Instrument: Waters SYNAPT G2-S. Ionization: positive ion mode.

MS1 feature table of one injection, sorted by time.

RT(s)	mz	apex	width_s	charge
500	307.1866	1.6e3	24	-
500	339.2679	1.2e3	46	-
500	165.9912	9.8e2	93	-
500	547.3559	9.4e2	26	-
500	235.1680	7.1e2	46	-
503	646.3308	2.0e3	73	-
503	317.2094	2.0e3	51	-
503	657.2504	1.4e3	68	-
503	259.1675	1.3e3	26	-
503	383.3289	1.3e3	46	-
503	329.1303	1.1e3	43	-
503	311.2193	8.5e2	38	-
508	547.2830	1.4e3	59	-
512	545.2742	1.9e3	46	-
512	115.0546	1.9e3	38	-
512	123.1173	1.5e3	47	-
512	149.1327	9.7e2	71	-
517	622.3021	1.2e3	42	-
517	467.2844	1.2e3	26	-
517	102.9545	7.6e2	66	-
521	126.9603	1.4e3	115	-
521	625.3566	1.2e3	47	-
521	595.3156	7.7e2	59	-
524	109.1016	1.4e3	98	-
529	531.2596	1.6e3	65	-
529	508.3010	1.5e3	77	-
529	597.3306	1.2e3	84	-
533	439.3408	1.8e3	65	-
538	610.3310	1.6e3	47	-
538	624.3512	1.2e3	82	-
547	621.3313	1.9e3	84	-
554	361.1660	1.7e3	30	-
554	796.5819	1.6e3	42	-
568	808.4780	2.0e3	26	1
568	385.3319	1.7e3	103	-
572	682.5396	2.0e3	16	-
572	622.4867	1.9e3	30	-
572	735.5684	1.8e3	46	-
572	575.2815	1.7e3	63	-
572	824.5257	1.5e3	58	-
572	825.6232	1.5e3	26	-
572	603.5330	1.5e3	60	-
572	762.5021	1.4e3	68	-
572	149.1328	1.3e3	51	-
572	215.1791	1.3e3	46	-
572	395.2392	1.3e3	38	-
572	714.5023	1.3e3	37	-
572	433.2913	1.3e3	21	-
572	784.4898	1.0e3	38	-
577	173.0787	1.3e3	148	-
581	689.5567	1.5e3	21	-
584	382.3145	1.9e3	47	-
584	215.1256	1.7e3	54	-
589	147.1173	1.9e3	43	-
589	687.5466	1.8e3	21	-
589	818.5605	1.4e3	22	-
589	802.4865	1.1e3	22	-
593	743.5716	1.8e3	17	-
598	796.4711	7.6e2	25	-
601	748.4965	9.8e2	24	-
601	695.4594	9.2e2	29	-
601	768.0379	8.7e2	24	-
601	187.1267	7.6e2	16	-
606	796.5778	1.5e3	20	-
606	788.5273	1.4e3	20	2
606	706.5366	1.2e3	20	-
606	758.6206	9.1e2	25	-
610	759.5220	1.1e3	29	-
610	788.5475	5.8e2	29	-
610	801.5498	5.1e2	53	-
610	597.4908	3.9e2	36	-
613	790.5442	1.8e3	45	-
613	758.6847	8.8e2	24	-
613	760.0850	6.3e2	29	-
618	824.5632	1.5e3	17	-
618	781.5999	1.1e3	17	-
618	836.5387	8.7e2	32	-
618	759.9653	4.7e2	20	-
618	421.1459	4.6e2	41	-
622	760.0255	7.2e2	28	-
622	789.0454	5.6e2	29	-
622	759.9217	5.1e2	33	-
626	520.3531	1.1e3	85	-
626	810.5762	5.7e2	21	-
626	273.1698	5.6e2	24	-
630	339.2853	1.6e3	15	-
630	659.4052	1.4e3	32	-
630	770.0638	8.2e2	32	-
630	271.1513	5.3e2	89	-
635	788.5350	1.8e3	20	-
635	812.5303	1.0e3	40	-
638	174.1280	9.8e2	175	-
638	703.5750	5.7e2	23	-
638	810.4982	5.3e2	37	-
638	326.3789	3.9e2	25	-
638	807.0668	3.7e2	20	-
642	657.4824	1.6e3	15	-
642	642.5084	9.6e2	24	-
642	280.0967	5.2e2	23	-
642	377.1200	4.3e2	25	-
